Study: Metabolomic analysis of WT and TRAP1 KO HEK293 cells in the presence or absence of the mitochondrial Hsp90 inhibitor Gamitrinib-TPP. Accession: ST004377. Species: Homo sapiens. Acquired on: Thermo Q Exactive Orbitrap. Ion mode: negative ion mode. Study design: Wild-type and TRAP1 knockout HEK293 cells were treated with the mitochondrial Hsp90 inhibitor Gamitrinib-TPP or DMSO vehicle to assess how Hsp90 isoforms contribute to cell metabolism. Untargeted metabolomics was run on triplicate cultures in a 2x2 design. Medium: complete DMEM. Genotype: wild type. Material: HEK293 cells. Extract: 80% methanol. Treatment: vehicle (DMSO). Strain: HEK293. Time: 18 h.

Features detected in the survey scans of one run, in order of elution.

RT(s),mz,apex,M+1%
881,118.942,5.8e4,-
881,336.868,5.2e4,-
881,232.884,5.1e4,-
881,210.972,4.9e4,-
881,238.892,4.6e4,-
881,194.918,3.9e4,-
881,323.929,3.2e4,-
881,188.957,3.1e4,-
881,117.031,3.0e4,-
881,298.922,2.8e4,-
882,334.958,1.9e5,-
882,148.965,8.5e4,-
882,394.924,4.4e4,-
882,217.948,3.7e4,-
882,260.873,3.4e4,-
882,260.883,3.3e4,-
883,176.927,3.8e5,-
883,196.932,1.5e5,-
883,195.927,1.4e5,-
883,324.909,9.2e4,-
883,97.960,9.0e4,-
883,96.963,8.0e4,-
883,218.905,4.7e4,-
883,138.980,4.3e4,-
883,96.935,2.9e4,-
883,374.899,2.7e4,-
885,282.953,1.5e5,-
885,218.945,1.3e5,-
885,299.956,8.6e4,-
885,176.917,5.5e4,-
885,342.920,4.1e4,-
885,256.900,2.6e4,-
886,254.904,3.7e5,-
886,175.937,2.0e5,-
886,176.933,1.4e5,-
886,535.085,7.8e4,39
886,624.898,4.9e4,-
886,722.882,3.7e4,-
886,152.047,3.0e4,-
886,222.028,3.0e4,-
887,442.017,2.1e5,-
887,350.891,1.1e5,-
887,426.879,9.3e4,18
887,604.073,7.7e4,-
887,314.871,6.7e4,-
887,493.946,5.2e4,-
887,289.961,4.0e4,-
887,236.893,4.0e4,-
889,272.915,3.6e5,-
889,564.955,3.6e5,28
889,271.925,2.4e5,20
889,272.922,2.1e5,-
889,330.892,1.9e5,20
889,253.914,1.2e5,-
889,332.881,1.2e5,-
889,386.096,7.1e4,-
889,372.985,4.6e4,-
889,580.937,4.0e4,-
889,96.972,4.0e4,-
889,119.039,3.1e4,-
890,602.922,1.4e5,-
890,282.971,1.0e5,-
890,344.030,3.8e4,-
890,408.869,3.4e4,-
890,270.949,3.2e4,-
891,504.944,3.4e5,11
891,275.018,3.0e5,-
891,240.977,2.2e5,-
891,300.951,1.3e5,34
891,624.906,5.9e4,-
891,542.929,5.6e4,-
891,269.950,5.1e4,-
891,520.917,3.7e4,-
891,149.061,3.3e4,-
893,200.986,2.5e5,-
893,349.902,1.3e5,-
893,526.926,1.3e5,-
893,586.937,7.1e4,-
893,336.016,4.4e4,-
893,646.890,4.1e4,-
893,323.029,3.4e4,-
896,254.991,1.5e5,-
896,354.062,7.1e4,-
896,184.938,6.2e4,-
896,255.913,4.2e4,-
896,162.956,3.9e4,-
896,315.880,3.7e4,-
896,291.990,3.0e4,-
898,176.936,3.6e5,-
898,314.880,3.1e5,-
898,246.062,1.2e5,-
898,236.903,1.1e5,-
898,356.899,7.8e4,-
898,278.921,5.5e4,-
898,338.888,4.9e4,-
898,437.141,4.4e4,-
898,392.857,3.6e4,-
898,110.940,3.4e4,-
898,139.938,3.3e4,-
898,296.869,3.3e4,-
898,288.960,3.0e4,-
898,297.153,2.8e4,-
899,175.947,2.1e5,-
899,176.944,1.4e5,-
899,408.880,1.3e5,23
899,331.901,1.2e5,-
899,426.891,9.9e4,-
899,374.847,8.6e4,-
899,372.858,3.6e4,-
899,221.060,3.5e4,-
899,119.031,3.3e4,-
899,486.856,3.1e4,-
900,313.891,9.3e4,-
900,256.910,3.2e4,-
900,273.883,2.8e4,-
900,338.898,2.7e4,-
900,155.035,2.6e4,-
900,280.910,2.6e4,-
902,290.968,2.0e5,-
902,339.200,3.4e4,-
903,145.026,3.4e4,-
903,585.953,3.1e4,-
903,119.039,2.9e4,-
903,220.887,2.6e4,-
904,402.011,2.9e5,8
904,423.126,2.8e5,18
904,503.960,1.5e5,-
904,623.925,4.4e4,-
904,358.887,3.2e4,-
904,579.957,3.1e4,-
906,563.970,9.7e4,-
906,251.470,9.5e4,-
906,282.479,7.9e4,-
906,300.458,7.9e4,-
906,601.940,5.4e4,-
906,363.035,4.2e4,-
906,122.033,3.8e4,-
906,190.998,3.1e4,-
906,124.052,2.5e4,-
907,525.942,6.1e4,-
907,374.967,5.2e4,-
907,191.003,4.3e4,-
907,299.464,3.7e4,-
907,144.981,3.1e4,-
907,82.030,3.0e4,-
907,90.011,2.5e4,-
908,191.011,3.1e5,8
908,293.998,1.9e5,-
908,240.485,7.1e4,-
908,118.030,2.7e4,-
908,161.036,2.6e4,-
910,191.013,2.7e5,9
910,273.011,1.4e5,-
910,451.949,4.7e4,-
910,168.999,4.2e4,-
910,183.103,3.0e4,-
911,190.950,9.8e4,-
911,113.061,3.7e4,-
911,273.023,2.8e4,-
911,645.905,2.6e4,-
912,96.988,3.3e4,-
912,312.823,2.7e4,-
913,213.002,8.1e4,-
913,310.979,6.7e4,-
913,295.004,3.4e4,-
915,371.975,2.2e5,-
915,450.949,1.9e5,-
915,85.030,1.8e5,-
915,112.012,9.1e4,-
915,194.027,5.7e4,-
915,528.926,3.6e4,-
915,155.009,3.6e4,-
916,409.110,1.3e5,19
916,449.952,5.9e4,-
916,189.040,4.2e4,-
916,332.961,4.1e4,-
916,117.031,3.0e4,-
917,360.971,1.1e5,-
917,191.090,9.7e4,-
917,294.906,5.9e4,-
917,320.914,4.2e4,-
919,316.888,3.1e4,-
919,164.957,2.7e4,-
920,78.959,2.6e5,-
920,502.929,5.6e4,-
920,480.930,3.1e4,-
920,358.055,3.0e4,-
920,96.966,2.8e4,-
920,174.938,2.8e4,-
921,131.083,2.7e5,9
921,262.057,5.9e4,-
921,304.061,5.2e4,-
921,142.026,4.6e4,-
921,156.013,2.8e4,-
923,129.970,2.8e4,-
923,96.973,2.7e4,-
923,180.018,2.7e4,-
923,134.025,2.6e4,-
924,191.034,4.6e4,-
924,458.948,3.7e4,-
924,140.995,3.0e4,-
925,356.910,2.7e4,-
927,124.052,2.8e4,-
927,150.056,2.6e4,-
928,298.932,1.6e5,-
928,175.025,6.8e4,-
928,504.867,3.5e4,-
928,95.980,2.6e4,-
928,160.062,2.6e4,-
929,205.036,8.8e4,-
929,456.846,3.0e4,-
931,369.000,6.8e4,-
931,238.911,4.1e4,-
931,358.870,3.3e4,-
931,118.030,3.2e4,-
931,205.072,2.7e4,-
931,352.861,2.6e4,-
933,380.935,5.8e4,-
933,278.932,4.9e4,-
933,396.854,4.2e4,-
933,114.936,3.8e4,-
934,78.959,2.6e5,-
934,338.887,3.4e4,-
934,174.939,2.9e4,-
934,410.878,2.7e4,-
936,286.068,1.4e5,-
936,402.056,9.4e4,-
936,141.013,3.3e4,-
936,326.061,3.2e4,-
936,308.073,2.5e4,-
937,190.018,3.8e4,-
938,154.966,2.1e5,-
938,76.970,3.3e4,-
938,288.909,2.7e4,-
940,216.981,7.4e4,-
940,154.975,6.1e4,-
940,307.080,5.4e4,-
940,302.001,2.7e4,-
941,334.928,3.8e4,-
941,110.940,3.5e4,-
942,230.530,3.8e4,-
942,274.906,3.7e4,-
942,276.950,3.7e4,-
944,141.023,3.6e4,-
944,155.009,3.0e4,-
944,480.829,2.7e4,-
945,390.869,1.3e5,26
945,314.888,7.4e4,-
945,486.856,3.1e4,-
945,399.010,2.6e4,-
946,253.924,2.4e5,21
946,254.921,1.6e5,-
946,426.890,1.3e5,-
946,313.891,1.2e5,-
946,386.034,1.1e5,-
946,138.980,3.7e4,-
946,139.938,2.9e4,-
946,71.014,2.8e4,-
946,229.954,2.7e4,-
948,235.913,1.1e5,24
948,236.911,7.8e4,-
948,294.881,6.7e4,-
948,200.955,3.5e4,-
949,348.912,3.8e5,15
949,408.879,1.5e5,24
949,543.966,1.2e5,-
949,176.951,7.1e4,-
949,184.938,6.9e4,-
949,174.939,3.4e4,-
949,179.976,2.5e4,-
950,271.473,3.2e5,25
950,78.959,2.9e5,-
950,320.462,3.5e4,-
950,427.889,3.0e4,-
952,306.077,4.3e5,-
952,301.484,2.8e5,29
952,137.941,1.8e5,-
952,305.045,1.1e5,-
952,603.977,8.7e4,-
952,565.951,6.0e4,-
952,302.482,4.9e4,-
952,625.961,2.9e4,-
952,685.915,2.9e4,-
953,135.945,4.6e5,-
953,111.020,3.3e5,-
953,442.018,2.0e5,12
953,191.029,5.5e4,-
953,372.857,5.0e4,-
953,162.956,4.6e4,-
953,272.472,4.5e4,-
953,202.943,3.7e4,-
953,342.979,2.8e4,-
953,139.999,2.6e4,-
953,140.010,2.6e4,-
954,265.148,3.0e4,-
954,140.047,3.0e4,-
956,641.948,2.6e4,-
957,279.505,8.3e4,-
957,411.888,2.5e4,-
958,270.935,1.4e5,-
958,256.950,6.4e4,-
958,404.131,3.9e4,-
958,241.018,2.5e4,-
959,318.493,6.1e4,-
959,414.888,3.2e4,-
959,482.039,2.9e4,-
961,260.976,2.7e5,-
961,240.516,2.0e5,-
961,208.535,4.3e4,-
961,270.499,3.4e4,-
961,446.964,3.1e4,-
961,186.934,3.0e4,-
961,318.848,2.9e4,-
961,156.895,2.6e4,-
962,78.959,2.5e5,-
963,237.871,6.8e4,-
963,162.894,4.3e4,-
963,334.969,2.7e4,-
965,274.873,1.4e5,-
965,352.850,3.3e4,-
965,160.893,2.9e4,-
966,282.958,1.7e5,-
966,242.873,4.0e4,-
966,119.039,2.9e4,-
967,196.895,2.6e5,-
967,238.870,7.8e4,-
967,390.116,7.3e4,-
967,239.872,5.0e4,-
967,275.872,3.3e4,-
969,579.030,2.5e5,18
969,240.871,1.1e5,-
969,234.872,6.1e4,-
969,601.012,4.3e4,-
969,339.200,2.9e4,-
969,186.518,2.7e4,-
970,170.046,9.6e4,-
970,402.995,4.9e4,-
970,300.001,4.5e4,-
971,249.027,2.2e5,-
971,289.010,1.1e5,-
971,230.013,6.6e4,-
971,236.871,4.6e4,-
971,141.011,4.3e4,-
971,197.895,3.7e4,-
971,622.997,3.3e4,-
971,140.010,2.6e4,-
973,376.100,7.5e4,-
973,82.066,3.8e4,-
973,175.025,3.3e4,-
974,126.056,1.7e5,-
974,160.044,4.3e4,-
974,270.006,3.3e4,-
975,250.019,1.1e5,-
978,141.023,3.5e4,-
978,155.009,3.4e4,-
978,250.028,2.7e4,-
979,159.030,2.9e4,-
981,362.084,3.2e4,-
981,212.929,3.1e4,-
982,135.031,4.5e4,-
982,146.096,3.6e4,-
982,132.954,3.2e4,-
983,154.948,3.7e5,-
983,309.105,7.0e4,-
983,243.075,5.6e4,-
983,164.036,3.2e4,-
983,145.104,3.1e4,-
983,220.887,2.6e4,-
985,286.912,2.4e5,-
985,235.954,1.6e5,-
985,321.060,6.7e4,-
985,313.931,4.5e4,-
985,287.912,4.0e4,-
985,379.030,2.8e4,-
985,134.895,2.7e4,-
985,170.082,2.6e4,-
986,227.102,4.3e5,-
986,265.057,1.7e5,-
986,288.909,1.0e5,-
986,385.016,5.9e4,-
986,211.931,5.3e4,-
986,172.966,2.7e4,-
986,467.019,2.6e4,-
986,233.030,2.5e4,-
986,252.884,2.5e4,-
987,154.948,3.6e5,-
987,209.934,1.3e5,-
987,185.091,4.0e4,-
987,76.970,3.3e4,-
987,160.062,2.9e4,-
988,241.086,1.7e5,-
988,313.186,1.1e5,-
988,397.041,9.6e4,-
988,364.889,2.8e4,-
988,334.969,2.6e4,-
990,320.063,1.0e5,-
990,228.105,4.2e4,-
990,340.931,3.0e4,-
991,218.964,3.6e4,-
991,104.035,3.2e4,-
